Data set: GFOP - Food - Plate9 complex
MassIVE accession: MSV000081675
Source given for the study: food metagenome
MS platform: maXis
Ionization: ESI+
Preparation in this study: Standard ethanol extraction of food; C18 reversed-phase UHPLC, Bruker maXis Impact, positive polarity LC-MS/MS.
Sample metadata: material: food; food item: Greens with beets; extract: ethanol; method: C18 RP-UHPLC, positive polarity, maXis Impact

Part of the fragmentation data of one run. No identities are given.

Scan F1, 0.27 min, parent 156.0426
strong (>30%): 91.0553 110.0719 137.0602
medium (5-30%): 82.0534 83.0615 92.0581 93.0459 119.0487 138.0637
weak (<5%): 65.0409 81.0457 95.0609 120.0528

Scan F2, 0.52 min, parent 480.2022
strong (>30%): 120.0810 166.0869
medium (5-30%): 121.0836 131.0494 149.0602 167.0904
weak (<5%): 103.0549 137.0593 150.0636 152.0702 153.0535 162.0566 177.0554 195.0642 244.1012 262.1095 297.0987 478.1589

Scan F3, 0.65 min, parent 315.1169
strong (>30%): 105.0350 149.0615
medium (5-30%): 119.0510 125.0599 136.0540 137.0612 150.0631 153.0532 158.0803 180.0900 195.0656
weak (<5%): 106.0366 120.0816

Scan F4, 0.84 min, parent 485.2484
strong (>30%): 188.0708
medium (5-30%): 146.0600 189.0755 205.0983
weak (<5%): 132.0800 144.0797 146.0321 147.0645 159.0906 206.1014

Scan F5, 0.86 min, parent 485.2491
strong (>30%): 188.0712
medium (5-30%): 146.0612 189.0753 205.0963
weak (<5%): 132.0852 144.0785 147.0615 159.0918 170.0579 206.1003 279.0627

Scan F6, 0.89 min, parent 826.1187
strong (>30%): 622.0289
medium (5-30%): 188.0712 205.0976 623.0312
weak (<5%): 146.0599 189.0754 206.1010 540.0031 624.0367

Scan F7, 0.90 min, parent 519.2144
strong (>30%): 188.0716
medium (5-30%): 146.0609 189.0739 205.0984
weak (<5%): 140.0705 144.0781 147.0625 159.0922 170.0590 206.0969 317.1228 337.1105

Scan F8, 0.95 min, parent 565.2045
strong (>30%): 188.0713
medium (5-30%): 146.0612 189.0759 205.0969 303.1430
weak (<5%): 144.0798 147.0616 159.0912 206.1024 283.0970 301.1266 337.1142

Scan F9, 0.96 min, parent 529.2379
strong (>30%): 188.0715
medium (5-30%): 146.0592 159.0940 189.0740 205.0984
weak (<5%): 132.0820 144.0797 147.0640 170.0657 188.0037 190.0746 206.1008 279.0657 305.1460 337.1070 447.1305

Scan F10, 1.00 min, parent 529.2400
strong (>30%): 188.0713
medium (5-30%): 146.0606 189.0737 205.0971
weak (<5%): 118.0631 144.0825 147.0631 159.0899 162.0545 190.0766 206.1034 279.0615 301.1268 337.1066

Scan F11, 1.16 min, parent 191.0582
strong (>30%): 162.0562
medium (5-30%): 116.0495 134.0609 144.0456 163.0592

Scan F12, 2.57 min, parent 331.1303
strong (>30%): 149.0601
medium (5-30%): 105.0348 121.0622 150.0637 188.0723 331.1334
weak (<5%): 167.0751

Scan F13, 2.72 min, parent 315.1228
strong (>30%): 149.0611
medium (5-30%): 105.0348 137.0628 150.0644
weak (<5%): 127.0380

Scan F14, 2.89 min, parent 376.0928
strong (>30%): 177.0554
medium (5-30%): 98.9780 117.0320 145.0286 149.0591 178.0588 185.0449 195.0647 237.0275

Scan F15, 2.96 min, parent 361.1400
strong (>30%): 151.0768 361.1396
medium (5-30%): 91.0539 105.0340 119.0497 150.0528 163.0723 211.0700 269.1309
weak (<5%): 145.0294 179.0807 315.1303 317.1445

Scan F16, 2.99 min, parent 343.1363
strong (>30%): 343.1370
medium (5-30%): 105.0348 163.0749
weak (<5%): 164.0837

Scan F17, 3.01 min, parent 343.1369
strong (>30%): 343.1370
medium (5-30%): 105.0358 163.0752 215.0630
weak (<5%): 219.0888

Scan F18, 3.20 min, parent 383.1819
strong (>30%): 164.0706
medium (5-30%): 110.0610 136.0756 165.0726 182.0812
weak (<5%): 123.0801 126.0556 130.0516 137.0781 152.0734 164.0280 175.0371 183.0826 207.0712 223.0961 259.1086 301.1154 323.1238

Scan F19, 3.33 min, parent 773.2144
strong (>30%): 317.0652
medium (5-30%): 207.0665 318.0717 479.1174
weak (<5%): 133.0510 314.1446 480.1227 481.1123 513.1537 525.1604 559.1281

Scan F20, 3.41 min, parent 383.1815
strong (>30%): 175.0394 207.0657
medium (5-30%): 119.0497 147.0437 164.0698 245.0925 271.1081 287.1021
weak (<5%): 136.0745 148.0474 157.0396 176.0453 179.0698 182.0807 192.0397 226.0849 229.0975 243.1140 259.1061 272.1081 299.1035 351.1071

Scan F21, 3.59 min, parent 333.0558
strong (>30%): 105.0347 149.0600
medium (5-30%): 150.0637 303.0517
weak (<5%): 148.0419 166.0495 329.0650

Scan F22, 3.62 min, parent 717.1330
strong (>30%): 475.1237
medium (5-30%): 355.0806 415.1024 457.1140 476.1275
weak (<5%): 271.0573 295.0578 313.0696 314.0713 337.0699 356.0845 397.0953 398.0906 416.1111 458.1153 477.1291 637.1777

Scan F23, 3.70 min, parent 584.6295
strong (>30%): 313.0698 314.0767 387.0389 405.0488 433.1125 489.0726
medium (5-30%): 337.0732 343.0833 397.0885 406.0565 415.1042 416.1044 417.0503 434.1162 435.0602 435.1156 445.1153 458.0852 490.0744 537.0939 565.1580 566.1627

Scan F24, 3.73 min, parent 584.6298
strong (>30%): 313.0700 387.0380 405.0481 415.1021 433.1123 489.0674
medium (5-30%): 283.0593 314.0735 337.0681 369.0278 397.0906 416.1038 417.0517 429.0498 434.1176 435.0614 435.1201 455.0966 458.0880 459.0637 490.0766 565.1547

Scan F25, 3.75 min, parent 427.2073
strong (>30%): 166.0867 208.0972 226.1066 267.1200 271.1075
medium (5-30%): 138.0563 163.1124 168.0658 196.0977 209.0987 229.0940 243.1121 257.0902 259.1024 268.1222 272.1114 299.1021 317.1120
weak (<5%): 180.0999 204.0662 227.1159 301.1165

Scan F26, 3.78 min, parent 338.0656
strong (>30%): 317.0663
medium (5-30%): 98.9748 116.9855 128.9870 143.0022 145.0248 158.9968 170.9989 177.0077 177.0561 219.0176 237.0279 274.0463 285.0417 302.0453 313.0676 318.0696
weak (<5%): 120.0814 161.0120 201.0089 273.0345 321.0530

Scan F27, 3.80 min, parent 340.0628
strong (>30%): 317.0655
medium (5-30%): 98.9766 153.0175 158.9958 177.0073 201.0088 219.0175 237.0284 302.0425 318.0685
weak (<5%): 116.9854 124.9909 134.9949 143.0011 161.0103 165.0077 203.0243 255.0392 274.0492 285.0381 303.0439 313.0706

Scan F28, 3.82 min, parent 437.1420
strong (>30%): 437.1430
medium (5-30%): 147.0442 293.0988 375.1399 377.1175
weak (<5%): 91.0556 179.1409 221.1545 239.1653 255.0687 257.1780 294.1002 327.0778

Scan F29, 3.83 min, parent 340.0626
strong (>30%): 317.0658
medium (5-30%): 98.9768 110.9751 116.9850 142.9988 145.0293 153.0153 177.0063 219.0195 237.0278 285.0423 297.0774 302.0388 313.0679 318.0665 319.0711
weak (<5%): 161.0129 177.0503 201.0038 229.0518 257.0398 271.0645

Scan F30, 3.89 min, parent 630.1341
strong (>30%): 317.0758
medium (5-30%): 158.9983 177.0087 185.0162 203.0220 219.0186 229.0689 245.0342 318.0744 325.0587 333.0490 334.0616 338.0400 339.0479 409.0419 433.0492
weak (<5%): 177.0560 237.0301 243.0189 351.0554 483.0890 501.1005

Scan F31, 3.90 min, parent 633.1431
strong (>30%): 317.0807 475.1240 633.1425
medium (5-30%): 313.0691 355.0809 415.1014 457.1133 476.1268
weak (<5%): 158.9934 177.0087 203.0226 219.0182 245.0345 271.0590 318.0802 325.0569 334.0638 338.0417 339.0482 356.0816 397.0908 631.0908

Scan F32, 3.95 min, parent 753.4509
strong (>30%): 256.1291 286.1768 327.2012 355.1956 450.2699 468.2848 753.4500
medium (5-30%): 155.0812 197.1302 204.0641 226.1584 254.1489 287.1804 310.2113 328.2046 337.1919 356.1979 367.2368 399.2591 440.2864 469.2840 664.3986

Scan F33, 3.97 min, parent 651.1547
strong (>30%): 313.0715 337.1050 519.1135
medium (5-30%): 207.0658 283.0627 295.0616 314.0726 337.0741 338.1097 343.0844 344.1497 379.0803 396.1509 439.1023 445.1107 457.1120 475.1203 483.0936 501.1012 520.1179 648.1572 651.1538

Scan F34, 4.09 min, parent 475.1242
strong (>30%): 317.0649 473.1995
medium (5-30%): 177.0578 207.0628 302.0422 313.0695 315.0838 318.0703 355.0832 397.0968 411.2020 415.1031
weak (<5%): 192.1038 231.1346 283.0603 295.0649 314.0770 337.0701 367.0775 379.0793 419.0522 457.1159

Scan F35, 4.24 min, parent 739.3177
strong (>30%): 204.0660 208.0971 226.1075
medium (5-30%): 166.0865 205.0691 227.1114 319.1295 325.1187 357.1452 358.1487
weak (<5%): 196.0970 207.0654 209.1002 228.1127 301.1198 320.1321 326.1204 329.1490 337.1427 339.1333 347.1597 508.2438

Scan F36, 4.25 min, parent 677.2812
strong (>30%): 520.2079 521.2103
medium (5-30%): 337.1135 355.1275 367.1286 522.2220 674.1761
weak (<5%): 166.0874 357.1469 365.1364 368.1371 369.1428 403.1909 474.1702 488.1828 489.1920 490.1944 492.2103 506.1893 512.1246 523.2252 538.2104

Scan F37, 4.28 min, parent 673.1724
strong (>30%): 511.1213 673.1707
medium (5-30%): 177.0572 301.1155 339.1375 429.1205 451.1020 489.1371 512.1223 520.2037 545.1008 638.2310
weak (<5%): 166.0847 271.0618 293.0463 319.1270 369.0985 391.0795 430.1160 488.1734 513.1227 521.2181

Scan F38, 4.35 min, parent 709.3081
strong (>30%): 520.2083 521.2108 552.2341
medium (5-30%): 355.1291 367.1298 492.2138 522.2151 553.2368 627.2440
weak (<5%): 166.0872 303.1358 325.1178 354.1175 356.1327 368.1314 387.1526 474.1657 475.1711 488.1835 489.1874 554.2426 628.2474

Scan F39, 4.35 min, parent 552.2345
strong (>30%): 175.0382 207.0648 520.2074
medium (5-30%): 147.0444 208.0685 333.0625 335.1019 339.1351 340.1384 351.1069 352.1116 355.1261 367.1309 368.1342 446.1689 479.1995 488.1803 492.2157 493.2229 507.1727 521.2086 552.2297

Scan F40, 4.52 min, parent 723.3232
strong (>30%): 534.2234 535.2277 566.2494
medium (5-30%): 166.0877 341.1141 353.1143 381.1447 488.1801 506.1896 536.2339 567.2541 568.2576 627.2449
weak (<5%): 138.0926 177.0516 204.0640 226.1077 303.1306 325.1185 369.1424 474.1703 628.2422

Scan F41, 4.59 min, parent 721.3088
strong (>30%): 518.1874 566.2460 671.2703 672.2762
medium (5-30%): 166.0888 325.1162 347.1635 444.1534 460.1502 472.1537 504.1750 506.1887 519.1899 534.2191 535.2181 564.2250 625.2276 626.2294 643.2739 653.2568 673.2742 703.3022

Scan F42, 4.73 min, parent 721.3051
strong (>30%): 564.2338 565.2391 566.2463
medium (5-30%): 166.0859 351.0980 383.1232 472.1503 473.1547 492.1765 492.2152 504.1771 532.2092 533.2124 536.2040 537.2042 582.2444 583.2479 625.2319 626.2284 657.2576 658.2562 721.3088

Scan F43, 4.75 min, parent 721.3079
strong (>30%): 564.2335 565.2398 566.2461
medium (5-30%): 166.0865 351.0976 371.1227 383.1234 472.1505 492.1814 492.2113 504.1781 532.2086 533.2137 534.2235 535.2280 536.2023 537.2055 567.2507 582.2445 583.2491 625.2291 657.2546

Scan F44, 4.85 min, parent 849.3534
strong (>30%): 536.2004 727.2921 728.2982
medium (5-30%): 166.0876 383.1262 537.2104 565.2463 593.2380 609.2367 641.2595 655.2792 656.2776 680.2344 681.2557 694.2578 695.2653 696.2729 697.2814 726.2858 729.3013 771.2842 817.3270

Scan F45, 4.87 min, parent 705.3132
strong (>30%): 204.0640 208.0962 226.1068 325.1180 357.1436
medium (5-30%): 166.0848 180.1021 205.0701 209.1011 227.1139 285.1263 301.1199 303.1346 304.1327 326.1187 508.2443 529.3331 533.2125 582.2380 583.2460 622.0321

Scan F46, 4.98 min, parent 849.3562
strong (>30%): 518.1921 727.2945 728.3004
medium (5-30%): 486.1675 515.2050 519.1939 536.2048 547.2336 548.2348 565.2418 591.2256 623.2480 624.2535 694.2653 695.2679 696.2675 726.2853 729.2980
weak (<5%): 490.1974 563.2260 654.2692 680.2519

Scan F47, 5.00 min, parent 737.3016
strong (>30%): 580.2297 581.2326
medium (5-30%): 278.0654 287.1031 305.1140 548.2009 582.2368
weak (<5%): 136.0785 260.0532 288.1086 289.1527 294.1285 306.1128 315.1337 320.1125 502.1591 520.1777 549.2020

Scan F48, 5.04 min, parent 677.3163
strong (>30%): 488.2176 489.2231 520.2432
medium (5-30%): 166.0867 295.1067 307.1104 325.1184 367.1310 428.1622 458.1714 460.1886 490.2206 521.2446 522.2515 552.2334 607.2132 611.2548 612.2520
weak (<5%): 323.1359 365.1373 429.1628 581.2435

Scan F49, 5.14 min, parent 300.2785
strong (>30%): 103.0547 131.0487
medium (5-30%): 119.0497 132.0547 151.0784 163.0381 168.0049 209.1459 235.1678 286.0489

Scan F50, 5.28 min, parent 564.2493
strong (>30%): 381.0703 437.0603
medium (5-30%): 109.1023 189.1612 191.0384 201.1624 203.1814 205.1974 219.0179 237.0257 252.0374 257.0594 263.0082 279.0452 331.0628 347.0940 363.0595 382.0757 383.0506 435.0772 438.0660 497.0825

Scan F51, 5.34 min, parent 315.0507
strong (>30%): 300.0260
medium (5-30%): 105.0345 149.0600 301.0303 315.0498
weak (<5%): 106.0372 134.0380 149.0135 244.0367 254.0183 272.0242 287.0554 297.0732 299.0251 302.0352

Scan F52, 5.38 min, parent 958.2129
strong (>30%): 213.1240 439.3584 440.3607
medium (5-30%): 191.1796 192.1861 203.1800 205.1962 211.1440 214.1288 247.1685 249.1878 310.1765 312.1948 314.1700 328.1848 393.3519 438.2701 441.3649 524.3109 551.3568 761.9160 862.5359

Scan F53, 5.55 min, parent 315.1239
strong (>30%): 149.0601
medium (5-30%): 105.0351 150.0632 187.0335 224.2387
weak (<5%): 106.0341

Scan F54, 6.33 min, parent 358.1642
strong (>30%): 131.0007 149.0129 156.0365
medium (5-30%): 98.9753 105.0335 147.0319 158.9982 163.0769 167.0231 177.0058 189.0073 191.0237 217.0372 219.0192 228.0574 237.0628 277.1378 293.0543 311.0646 317.1806 335.1903 358.1591

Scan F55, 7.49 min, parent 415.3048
strong (>30%): 415.3029
medium (5-30%): 339.2193
weak (<5%): 151.0762 357.2246

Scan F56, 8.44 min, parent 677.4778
strong (>30%): 677.4811
medium (5-30%): 184.0713 365.1359 577.5178
weak (<5%): 337.1101 675.4097

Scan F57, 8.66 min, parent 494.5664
strong (>30%): 494.5659
weak (<5%): 184.0777

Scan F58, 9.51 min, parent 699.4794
strong (>30%): 699.4763
medium (5-30%): 109.1019 184.0734 265.2575 337.2801 339.2990 599.5018 601.5164 603.5316 604.5389 605.5466

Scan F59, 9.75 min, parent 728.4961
strong (>30%): 184.0726 728.4972
medium (5-30%): 215.1479 337.1021 338.1067 339.2885 466.5357 506.3369 591.5695 603.5371
weak (<5%): 308.2971 505.3375

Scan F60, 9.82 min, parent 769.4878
strong (>30%): 184.0742
medium (5-30%): 185.0775 769.4864
weak (<5%): 186.0796 487.3850 491.2589 492.2789 519.2866 627.5339 629.5482 630.5583 633.5840 766.5004

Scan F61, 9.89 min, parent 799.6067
strong (>30%): 184.0739
medium (5-30%): 146.9814 185.0770 595.4726 617.4517 618.4577 741.4441 742.4509 751.5252 788.6157
weak (<5%): 86.0984 164.9918 504.3526 507.3651 596.4713 605.5449 627.5313 628.5348 743.4615 752.5267 789.6161 796.5942

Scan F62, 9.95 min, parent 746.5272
strong (>30%): 184.0741 743.6177 744.6190
medium (5-30%): 115.0765 175.1338 308.2957 389.2503 439.3759 447.2947 461.3519 603.5381 604.5407 605.5499 606.5551
weak (<5%): 117.0904 185.0786 465.3929 505.3435 563.3740 607.5566 621.4277 679.4602

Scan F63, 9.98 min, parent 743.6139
strong (>30%): 184.0737 743.6156
medium (5-30%): 185.0803 389.2509 439.3776 459.3450 461.3578 601.5182 603.5341 605.5538 606.5552
weak (<5%): 97.1011 99.0811 115.0754 117.0895 124.9963 308.2947 387.2383 437.3642 577.5194 599.4933 604.5364
